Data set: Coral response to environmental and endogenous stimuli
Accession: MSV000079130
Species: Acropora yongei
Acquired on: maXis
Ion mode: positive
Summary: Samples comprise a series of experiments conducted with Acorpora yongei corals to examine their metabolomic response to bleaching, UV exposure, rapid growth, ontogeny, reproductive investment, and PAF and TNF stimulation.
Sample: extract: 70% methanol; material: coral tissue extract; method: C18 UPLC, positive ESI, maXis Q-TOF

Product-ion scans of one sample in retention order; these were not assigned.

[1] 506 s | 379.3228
strong (>30%): 157.100 159.115 377.316 158.103
medium (5-30%): 163.148 171.113 211.149 183.117 215.096 339.169 169.026 181.102 162.148 123.118

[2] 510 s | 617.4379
strong (>30%): 292.903 214.084 261.079 475.374 262.912 221.097 247.050 439.215 129.988 184.070 243.090 400.896 404.775 402.212

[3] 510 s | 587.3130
strong (>30%): 585.398 489.355
medium (5-30%): 490.357 587.321 120.965 468.372 585.663 175.116 444.247 451.351 226.947 491.365 305.213 447.348

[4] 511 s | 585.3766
strong (>30%): 489.348 490.361 491.921
medium (5-30%): 554.358 142.090 184.076 178.094 237.114 303.225 158.964 305.268 152.066 304.927 378.268

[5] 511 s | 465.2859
strong (>30%): 357.237
medium (5-30%): 358.243 194.932 425.300 163.155 137.063 332.999 140.144 178.955 375.255 189.089 228.972 463.331 314.277

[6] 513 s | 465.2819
strong (>30%): 357.242 177.086
medium (5-30%): 358.239 194.935 267.263 125.066 140.073 139.073 367.334 302.212 348.193 425.295 158.960 206.128

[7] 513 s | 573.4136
strong (>30%): 504.376 571.395 485.357 216.923 317.169 535.363 304.250 571.347 184.068 339.289 120.965 503.271 405.306 341.290

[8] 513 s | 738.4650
strong (>30%): 553.482 554.487
medium (5-30%): 269.213 121.101 184.076 123.120 287.220 421.265 701.430 430.181 176.012 165.126 736.538 381.305

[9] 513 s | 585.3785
strong (>30%): 152.068 489.352 379.337 497.231 122.062 99.082 323.151 305.254 310.278 442.335 443.244 507.378 490.358 467.363

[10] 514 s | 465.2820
strong (>30%): 357.235
medium (5-30%): 107.082 404.363 177.091 358.240 445.365 137.055 343.305 139.081 233.223 437.340 125.061 147.082 403.362

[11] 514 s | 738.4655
strong (>30%): 553.477 554.481
medium (5-30%): 269.211 267.266 195.179 226.952 398.898 443.123 421.275 410.101 301.203 214.194 287.218 341.316

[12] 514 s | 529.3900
strong (>30%): 303.085 308.986 94.074 389.360 415.365 527.352 151.115 473.314 515.344 123.113 255.091 327.931 239.021 313.297

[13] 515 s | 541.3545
strong (>30%): 200.950 315.195 181.084 173.073 407.309 235.126 228.954 475.304 367.341 211.127 127.051 202.983 487.337 217.091

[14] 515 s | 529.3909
strong (>30%): 485.323 324.907 226.949 290.924 219.057 277.183 321.066 468.267 174.038 140.987 317.180 337.102 208.084 275.962

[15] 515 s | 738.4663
strong (>30%): 553.483 554.489
medium (5-30%): 459.105 269.211 226.951 267.269 184.073 339.294 735.451 159.003 639.372 566.509 555.501 270.210

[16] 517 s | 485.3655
strong (>30%): 184.074 424.267 483.311 296.291 314.806 365.158 350.243 483.360 129.988 95.088 108.044 289.155 213.002 441.315

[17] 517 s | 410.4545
strong (>30%): 163.069 185.147 242.281 119.085 161.098 215.139 163.109 116.059 214.247 140.975 123.111 131.086 243.295 343.235

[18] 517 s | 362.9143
strong (>30%): 158.964 315.229 149.021 277.166
medium (5-30%): 150.043 150.025 110.102 159.113 361.246 135.058 210.079 221.008 226.947 305.206

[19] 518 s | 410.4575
strong (>30%): 186.219 242.288 255.221 155.087 125.131 133.074 213.156 131.083 105.017 184.068 345.251 159.116 178.131 199.151

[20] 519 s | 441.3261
strong (>30%): 365.307 265.227 366.315 184.077 185.070 237.151 384.352 424.390 177.091 123.122 275.109 324.165 147.113 253.038

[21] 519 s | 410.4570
strong (>30%): 347.228 346.246 119.093 281.213 123.122 190.092 72.063 133.104 242.281 109.104 160.124 256.147 270.311 125.133

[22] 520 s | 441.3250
strong (>30%): 215.101 105.065 398.481 401.351 423.324 337.281 365.321 385.233 422.371 381.232 159.118 155.063 157.096 269.236

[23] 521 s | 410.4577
strong (>30%): 159.193 164.163 408.365 185.049 162.132 119.088 150.125 143.083 242.293 283.205 225.163 381.324 123.047 95.088

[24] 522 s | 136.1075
strong (>30%): 121.087 120.080 134.095 106.066
medium (5-30%): 93.079 93.056 122.098 118.068 107.068 104.046 119.077 122.115
weak (<5%): 123.062

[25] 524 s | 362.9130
strong (>30%): 149.022 361.247 226.950 158.966 157.099 188.974 265.143 90.975 305.136 159.118 235.092 153.091 305.216 294.946

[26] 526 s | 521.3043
strong (>30%): 453.332 519.341
medium (5-30%): 454.335 183.059 387.250 481.357 519.168 385.243 191.114 349.181 409.306 471.363 192.177 457.987

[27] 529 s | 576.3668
strong (>30%): 226.946 373.238 188.094 471.308 405.307 246.112 312.913 437.868 439.231 441.282 401.258 573.387 369.893 440.884

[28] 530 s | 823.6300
strong (>30%): 423.324 441.328 424.325
medium (5-30%): 465.336 442.345 337.145 333.192 382.315 558.424 763.503 810.598 274.997 473.327 158.960

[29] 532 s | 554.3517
strong (>30%): 200.949 552.354 265.960 206.057 353.310 505.408 213.106 131.006 449.294 487.341 550.705 478.350 396.338 248.990

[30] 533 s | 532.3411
strong (>30%): 226.947 158.975 267.272 265.100 184.076 187.115 466.361 207.109 521.333 530.287 530.330 423.077 529.394 259.922

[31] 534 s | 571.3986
strong (>30%): 389.295 150.056 539.376 189.138 238.215 534.378 231.024 169.051 405.306 135.046 147.115 220.133 533.867 378.264

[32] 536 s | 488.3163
strong (>30%): 226.955 179.108 225.248 486.319 148.117 200.953 216.921 485.342 485.376 486.802 128.947 430.356 425.465 294.937

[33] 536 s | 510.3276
strong (>30%): 441.326 391.217 148.122 226.956 348.718 453.367 508.356 246.125 453.529 412.346 457.457 191.175 246.169 397.231

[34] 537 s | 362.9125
strong (>30%): 158.961 361.250 251.124 360.334 361.294
medium (5-30%): 262.151 319.204 284.131 305.140 172.927 253.071 360.368 226.944 361.199

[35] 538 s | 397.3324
strong (>30%): 211.146 185.132 157.100 199.150 225.161 379.335 183.116 175.115 198.138 253.193 239.180 171.116 133.102 159.118

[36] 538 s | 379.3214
strong (>30%): 157.102
medium (5-30%): 159.117 169.104 321.209 160.127 165.161 174.133 198.128 171.123 129.070 97.102 184.116 162.143 93.073

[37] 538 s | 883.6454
strong (>30%): 453.335
medium (5-30%): 454.338 184.072 471.345 880.606 455.330 701.533 472.345 339.210 244.984 540.892 683.542 686.447 449.355

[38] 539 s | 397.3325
strong (>30%): 379.332 213.159 159.114 197.131 123.078 253.200 380.336 191.179
medium (5-30%): 211.146 214.164 201.160 171.117 329.246 139.074

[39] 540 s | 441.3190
strong (>30%): 439.321 438.502 147.083 187.142 287.144 133.104 177.158 171.086 269.183 150.932 149.128 282.239 286.090 141.995

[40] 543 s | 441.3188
strong (>30%): 439.504 438.501
medium (5-30%): 186.221 238.946 105.071 149.006 439.251 419.858 237.957 189.037 214.252 137.051 175.137 184.068

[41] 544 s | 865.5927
strong (>30%): 226.949 430.911 455.363 177.160 423.331 362.924 862.661 480.340 443.344 577.861 797.571 425.299 846.511 823.292

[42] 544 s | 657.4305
strong (>30%): 655.469 655.416 267.211 359.177 399.247 625.437 443.257 200.949 561.413 597.282 654.316 599.388 146.990 244.164

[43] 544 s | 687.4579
strong (>30%): 685.454 666.087 394.300 684.428 479.756 433.203 185.093 336.927 277.242 151.982 329.124 224.196 277.192 285.137

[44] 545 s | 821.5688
strong (>30%): 687.479 578.269 421.393 818.578 819.566 222.119 688.483 226.947 189.124 651.423 375.282 620.554 184.073 682.995

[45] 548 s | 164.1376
strong (>30%): 135.104 134.096 149.117 148.114
medium (5-30%): 91.055 120.081 121.087 136.108 147.083 146.097 108.073 106.066 105.056 131.050

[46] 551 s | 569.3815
strong (>30%): 226.952 315.191 158.964
medium (5-30%): 129.064 398.235 159.963 393.290 328.266 228.948 321.194 137.133 394.305 479.335 421.210

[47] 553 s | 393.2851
strong (>30%): 149.023
medium (5-30%): 150.027 281.175
weak (<5%): 167.037

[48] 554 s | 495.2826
strong (>30%): 158.964 455.333 184.069 271.900 493.238
medium (5-30%): 226.955 309.284 220.961 284.866 493.374 281.140 237.108 452.350 369.120

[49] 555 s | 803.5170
strong (>30%): 413.268 226.950 414.267
medium (5-30%): 411.270 378.923 336.926 629.426 462.890 620.550 393.072 169.028 360.333 689.383 301.117

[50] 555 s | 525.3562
strong (>30%): 455.347 456.353 349.178 522.589 455.423 104.105 181.089 441.340 279.154 473.271 465.248
medium (5-30%): 301.206 226.956 267.081

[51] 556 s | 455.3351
strong (>30%): 413.271 301.135 185.895 133.101 141.065 199.148 303.161 229.117 189.138 252.880 453.347 453.518 146.983 308.137

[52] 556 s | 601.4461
strong (>30%): 341.151 568.382 172.061 391.331 465.386 207.132 467.234 226.945 278.105 234.931 288.232 278.237 277.189 242.123

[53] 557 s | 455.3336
strong (>30%): 453.524 452.521 301.143 171.014 215.268 438.344
medium (5-30%): 453.349 192.112 135.113 371.184 423.333 229.108 277.140 419.342

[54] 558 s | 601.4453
strong (>30%): 226.955 167.070 158.970 104.105 599.439 544.377 262.922 249.157 377.302 429.345 599.870 265.951 315.266 461.556

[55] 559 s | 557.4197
strong (>30%): 158.962 200.949 555.297 107.964 145.962 190.062 173.136 226.944 555.399 150.930 259.929 502.786 273.093 405.331

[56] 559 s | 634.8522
strong (>30%): 226.953 362.925 430.912
medium (5-30%): 294.932 491.374 632.331 177.092 632.396 502.916 602.432 616.492 345.170 537.411 227.956

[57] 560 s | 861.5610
strong (>30%): 226.952 488.397
medium (5-30%): 158.965 475.331 163.145 287.128 661.548 717.452 200.958 757.381 362.926 425.333 427.249 305.092

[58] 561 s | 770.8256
strong (>30%): 226.952 184.075 430.919 362.925
medium (5-30%): 294.940 518.504 451.534 499.055 194.120 243.942 481.360 295.118 329.250 709.510

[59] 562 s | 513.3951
strong (>30%): 158.966 510.348 471.356 202.088 362.138 123.118 403.263 174.953 341.181 150.134 468.849 438.328 190.922 131.087

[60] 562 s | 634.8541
strong (>30%): 226.952 158.963
medium (5-30%): 362.929 464.361 200.961 276.882 430.848 366.899 631.427 332.913 200.164 588.432 227.950 342.241

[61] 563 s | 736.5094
strong (>30%): 226.952 734.497 733.544 238.117 200.967 191.065 235.135 218.057 265.108 579.385 420.324 243.954 467.324 393.306

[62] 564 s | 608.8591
strong (>30%): 200.952
medium (5-30%): 226.961 268.950 377.313 282.122 268.863 315.220 336.932 263.135 265.140 435.338 509.426 407.291 203.179

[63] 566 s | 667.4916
strong (>30%): 148.012 542.490 560.500 226.948
medium (5-30%): 543.489 430.930 158.967 352.301 558.541 345.117 217.093 529.426 665.441 665.480

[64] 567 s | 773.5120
strong (>30%): 226.951 184.073 158.961
medium (5-30%): 362.927 430.923 759.555 378.909 446.334 272.186 308.254 729.393 613.472 257.104 711.450

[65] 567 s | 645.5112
strong (>30%): 520.509 502.496 264.267 521.511
medium (5-30%): 280.265 522.516 503.501 265.271 262.252 547.438 281.272 500.484 149.133 230.038

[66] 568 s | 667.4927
strong (>30%): 148.013 542.492 543.503 200.955 130.001 158.964 561.497 226.952 227.947 560.502
medium (5-30%): 216.912 665.663 182.122 232.907

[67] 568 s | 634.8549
strong (>30%): 226.952 362.931 294.939 430.917
medium (5-30%): 150.125 184.070 364.929 413.239 497.312 158.965 225.143 134.095 363.935 503.117

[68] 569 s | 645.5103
strong (>30%): 520.511 502.499 521.511 280.264 264.265 503.501
medium (5-30%): 265.267 547.426 522.520 643.454 643.487 479.893 266.289 108.088

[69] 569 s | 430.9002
strong (>30%): 158.964 226.954
medium (5-30%): 90.988 224.943 174.992 361.165 160.966 121.106 286.185 227.953 356.340 401.339 182.893 184.077

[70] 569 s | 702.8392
strong (>30%): 226.952
medium (5-30%): 362.927 430.917 294.931 261.121 158.969 700.468 413.267 227.968 344.047 396.327 349.019 498.913 226.216

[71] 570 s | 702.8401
strong (>30%): 226.950
medium (5-30%): 158.962 362.922 294.938 138.050 430.899 461.152 653.619 423.327 198.115 404.910 430.926 501.326 242.916

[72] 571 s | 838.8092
strong (>30%): 226.952 430.910 362.928
medium (5-30%): 498.901 702.859 836.403 183.103 488.901 437.177 430.296 431.918 502.383 685.357 569.391

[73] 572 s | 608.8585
strong (>30%): 200.951
medium (5-30%): 158.962 226.950 184.075 165.054 336.926 378.917 482.379 606.441 137.131 259.938 200.109 333.936 560.362

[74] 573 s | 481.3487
strong (>30%): 423.315 441.291 450.243 251.079 183.113 439.355 325.984 184.890 479.556 146.980 131.088 195.093 230.922 440.349

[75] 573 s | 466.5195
strong (>30%): 158.962 175.954 353.284 423.326 248.876 464.290 190.097 214.249 221.150 201.138 279.157 195.141 229.149 309.164

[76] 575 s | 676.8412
strong (>30%): 336.926 472.904 226.951 404.920 673.489 540.389
medium (5-30%): 242.925 611.416 200.946 472.820 473.914 268.946 501.460 270.975

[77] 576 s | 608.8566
strong (>30%): 200.951 336.927
medium (5-30%): 226.949 235.127 265.959 607.292 195.127 440.351 413.219 607.332 393.290 153.025 199.143 419.244

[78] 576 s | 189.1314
strong (>30%): 149.119 175.135 134.096
medium (5-30%): 173.108 145.078 150.124 156.076 120.085 172.111 135.099 103.955 159.104 174.112 174.130

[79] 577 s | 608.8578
strong (>30%): 200.949 226.954
medium (5-30%): 574.471 336.927 443.249 106.949 129.987 566.419 202.960 225.068 313.279 153.052 288.035 337.204

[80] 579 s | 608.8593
strong (>30%): 200.951 226.950 336.920
medium (5-30%): 184.106 461.332 159.973 230.935 462.324 479.368 544.338 606.496 184.068 441.298 151.047

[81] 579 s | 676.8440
strong (>30%): 200.952 336.927 184.072 226.949
medium (5-30%): 521.325 174.947 404.910 430.908 287.140 575.477 606.339 617.465 673.468 243.951

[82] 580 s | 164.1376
strong (>30%): 135.105 134.095 149.118 120.081
medium (5-30%): 136.108 106.064 148.112 121.085 146.099 119.075 95.086 150.122 107.075 94.080

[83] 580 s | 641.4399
strong (>30%): 200.963 226.958 504.318 518.497 472.895 519.496 158.965 166.087 229.024 545.399 573.422 520.504 603.492 183.066

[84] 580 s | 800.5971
strong (>30%): 328.320 275.238 602.552 329.326 603.546 621.559 620.558
medium (5-30%): 184.075 293.248 257.225 292.262 294.248 585.544 226.952

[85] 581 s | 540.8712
strong (>30%): 200.953
medium (5-30%): 227.211 426.364 379.927 201.964 438.181 405.191 377.979 507.326 518.087 132.982 471.373 227.953 525.342

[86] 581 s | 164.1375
strong (>30%): 135.104 134.096 148.112 120.081
medium (5-30%): 149.122 119.067 136.105 107.075 107.049 93.071 122.089 137.117 105.059 146.095

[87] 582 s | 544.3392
strong (>30%): 226.956 200.956 158.970 218.916 294.953 454.880 387.208 477.294 541.169 380.905 336.930 527.369 270.982 338.935

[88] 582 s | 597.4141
strong (>30%): 226.951 131.057 340.079
medium (5-30%): 306.891 324.868 171.115 200.955 428.833 477.294 421.909 179.105 228.966 326.898 466.219

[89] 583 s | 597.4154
strong (>30%): 226.951 194.116 243.938 259.089 595.626 200.956 317.201 430.919 265.967 190.927 595.393 459.352 123.091 184.068

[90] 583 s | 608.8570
strong (>30%): 200.951
medium (5-30%): 606.412 226.949 129.985 249.904 576.486 268.945 336.928 539.378 430.925 369.078 207.104 426.187 436.113

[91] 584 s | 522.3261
strong (>30%): 481.361 226.947 499.415 229.119 385.172 227.964 483.363 457.224 482.373 305.243 405.338 472.893 243.940 253.110
